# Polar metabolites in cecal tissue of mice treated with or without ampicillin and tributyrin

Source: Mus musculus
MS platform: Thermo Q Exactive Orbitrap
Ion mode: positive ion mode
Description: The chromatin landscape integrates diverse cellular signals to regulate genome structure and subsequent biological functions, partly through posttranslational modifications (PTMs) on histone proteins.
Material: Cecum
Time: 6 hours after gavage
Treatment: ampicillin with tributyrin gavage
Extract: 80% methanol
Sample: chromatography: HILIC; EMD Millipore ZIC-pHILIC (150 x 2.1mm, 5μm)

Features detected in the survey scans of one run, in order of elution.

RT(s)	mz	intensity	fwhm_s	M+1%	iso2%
1266	190.107	3.5e5	450	-	-
1266	139.098	2.2e5	123	-	-
1268	134.081	6.3e5	474	-	-
1268	135.101	5.9e5	429	-	-
1268	144.982	2.8e5	113	-	-
1268	194.118	1.6e5	489	-	-
1268	101.115	1.2e5	500	-	-
1268	158.922	1.1e5	242	-	-
1268	72.979	9.3e4	22	-	-
1268	146.165	8.3e4	516	-	-
1270	100.039	1.1e5	466	-	-
1270	122.081	8.3e4	412	-	-
1286	72.979	8.6e4	6	-	-
1324	72.979	8.5e4	16	-	-
1352	100.076	6.3e5	66	-	-
1352	132.077	3.0e5	107	-	-
1356	72.979	1.0e5	20	-	-
1360	100.076	5.7e5	8	-	-
1360	232.165	9.4e4	44	-	-
1365	189.179	6.1e5	44	4	-
1365	130.086	2.0e5	103	-	-
1365	171.149	1.7e5	69	-	-
1371	100.076	5.8e5	12	-	-
1373	72.980	9.3e4	20	-	-
1379	100.076	5.7e5	12	-	-
1383	106.086	2.6e5	451	-	-
1383	139.098	2.0e5	207	-	-
1383	158.118	1.3e5	502	-	-
1405	100.076	5.7e5	38	-	-
1413	72.979	8.9e4	20	-	-
1435	100.075	5.4e5	14	-	-
1445	125.071	1.4e5	760	-	-
1445	244.191	1.2e5	466	-	-
1445	72.979	9.0e4	20	-	-
1481	167.013	2.1e5	413	-	-
1487	89.079	1.3e5	527	-	-
1487	96.044	9.4e4	736	-	-
1489	95.060	1.1e5	518	-	-
1509	132.077	4.1e5	14	-	-
1513	100.076	6.2e5	82	-	-
